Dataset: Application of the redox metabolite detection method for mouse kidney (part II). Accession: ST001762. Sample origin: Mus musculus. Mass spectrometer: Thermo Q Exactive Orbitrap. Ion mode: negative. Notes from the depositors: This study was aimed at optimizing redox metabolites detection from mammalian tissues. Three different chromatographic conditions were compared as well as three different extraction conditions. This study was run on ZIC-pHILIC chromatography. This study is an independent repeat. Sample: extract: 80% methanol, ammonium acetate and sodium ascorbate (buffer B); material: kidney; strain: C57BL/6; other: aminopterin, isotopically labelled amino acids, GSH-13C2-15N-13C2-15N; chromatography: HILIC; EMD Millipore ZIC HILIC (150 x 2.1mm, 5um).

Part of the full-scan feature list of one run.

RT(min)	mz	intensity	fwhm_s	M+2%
2.02	298.149	7.8e4	10	-
2.04	226.145	6.7e5	7	-
2.04	371.208	4.8e5	9	-
2.04	256.101	4.1e5	13	-
2.04	486.344	3.7e5	15	-
2.04	183.139	3.4e5	10	-
2.04	185.118	3.3e5	16	-
2.04	272.187	2.4e5	8	-
2.04	238.145	2.2e5	10	-
2.04	228.160	1.8e5	8	-
2.04	250.145	1.6e5	9	-
2.04	477.282	1.5e5	10	-
2.04	197.987	1.5e5	9	-
2.04	428.217	1.2e5	8	-
2.04	240.106	1.2e5	7	-
2.04	257.030	9.7e4	9	-
2.04	84.843	9.4e4	10	-
2.04	319.192	8.8e4	7	-
2.04	233.996	8.6e4	3	-
2.06	630.339	1.2e5	16	-
2.06	607.345	9.7e4	16	-
2.07	151.040	6.7e5	13	-
2.07	213.103	6.5e5	10	-
2.07	605.329	5.3e5	14	-
2.07	270.171	4.5e5	9	-
2.07	181.123	2.6e5	6	-
2.07	508.327	2.3e5	13	-
2.07	460.283	2.0e5	6	-
2.07	612.391	1.6e5	16	-
2.07	216.106	1.4e5	6	-
2.07	193.123	1.4e5	7	-
2.07	297.047	1.4e5	6	-
2.07	211.134	1.2e5	12	-
2.07	330.636	9.9e4	4	-
2.07	569.367	9.6e4	13	-
2.07	271.120	7.8e4	6	-
2.07	598.310	7.5e4	13	-
2.07	512.360	7.4e4	6	-
2.07	225.150	7.3e4	7	-
2.07	260.096	7.1e4	6	-
